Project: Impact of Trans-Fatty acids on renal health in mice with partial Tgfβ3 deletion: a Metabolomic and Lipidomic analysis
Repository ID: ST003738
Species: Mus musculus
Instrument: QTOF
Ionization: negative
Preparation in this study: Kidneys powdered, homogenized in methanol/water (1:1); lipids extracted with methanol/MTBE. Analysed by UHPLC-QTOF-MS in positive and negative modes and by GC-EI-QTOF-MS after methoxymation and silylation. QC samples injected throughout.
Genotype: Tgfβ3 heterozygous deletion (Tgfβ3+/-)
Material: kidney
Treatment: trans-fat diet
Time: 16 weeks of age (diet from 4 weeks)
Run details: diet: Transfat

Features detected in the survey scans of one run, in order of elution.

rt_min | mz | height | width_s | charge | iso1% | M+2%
37.99 | 432.002 | 9.7e2 | 75 | - | - | -
38.02 | 158.944 | 9.0e2 | 20 | - | - | -
38.07 | 155.987 | 9.5e2 | 7 | - | - | -
38.14 | 253.922 | 1.7e3 | 67 | - | - | -
38.14 | 152.995 | 1.3e3 | 48 | - | - | -
38.17 | 221.971 | 1.2e3 | 17 | - | - | -
38.17 | 248.964 | 9.2e2 | 92 | - | - | -
38.20 | 236.968 | 9.1e2 | 10 | - | - | -
38.27 | 182.915 | 8.8e2 | 59 | - | - | -
38.32 | 176.951 | 1.3e3 | 74 | - | - | -
38.35 | 327.970 | 8.9e2 | 8 | - | - | -
38.40 | 401.975 | 1.0e3 | 237 | - | - | -
38.42 | 151.889 | 1.0e3 | 40 | - | - | -
38.45 | 292.980 | 1.0e3 | 10 | - | - | -
38.49 | 99.945 | 1.1e3 | 12 | - | - | -
38.52 | 310.986 | 1.1e3 | 40 | - | - | -
38.57 | 275.903 | 8.6e2 | 54 | - | - | -
38.60 | 102.934 | 1.2e3 | 72 | - | - | -
38.67 | 176.952 | 8.9e2 | 20 | - | - | -
38.84 | 236.968 | 9.5e2 | 8 | - | - | -
38.88 | 327.185 | 1.0e3 | 231 | - | - | -
38.95 | 336.860 | 8.7e2 | 24 | - | - | -
38.97 | 352.854 | 2.3e3 | 10 | - | - | -
38.97 | 145.946 | 1.6e3 | 8 | - | - | -
39.02 | 221.969 | 1.0e3 | 37 | - | - | -
39.02 | 96.939 | 9.3e2 | 30 | - | - | -
39.02 | 152.995 | 8.9e2 | 5 | - | - | -
39.10 | 151.891 | 1.1e3 | 17 | - | - | -
39.12 | 336.864 | 8.8e2 | 5 | - | - | -
39.18 | 310.986 | 1.2e3 | 43 | - | - | -
39.25 | 221.970 | 1.3e3 | 8 | - | - | -
39.25 | 103.950 | 9.4e2 | 19 | - | - | -
39.27 | 420.844 | 1.2e3 | 39 | - | - | -
39.27 | 292.982 | 1.0e3 | 47 | - | - | -
39.30 | 154.991 | 2.2e3 | 10 | - | - | -
39.32 | 100.953 | 1.1e3 | 18 | - | - | -
39.32 | 176.950 | 1.1e3 | 36 | - | - | -
39.37 | 152.995 | 1.0e3 | 22 | - | - | -
39.38 | 235.925 | 1.8e3 | 36 | - | - | -
39.42 | 151.889 | 9.9e2 | 20 | - | - | -
39.43 | 255.943 | 1.1e3 | 19 | - | - | -
39.53 | 154.991 | 2.3e3 | 22 | - | - | -
39.53 | 218.885 | 1.1e3 | 29 | - | - | -
39.67 | 100.953 | 1.3e3 | 9 | - | - | -
39.67 | 225.003 | 1.1e3 | 102 | - | - | -
39.70 | 253.935 | 8.8e2 | 7 | - | - | -
39.72 | 432.001 | 1.1e3 | 51 | - | - | -
39.85 | 214.059 | 1.2e3 | 7 | - | - | -
39.85 | 225.002 | 9.0e2 | 10 | - | - | -
39.88 | 93.035 | 2.4e3 | 8 | - | - | -
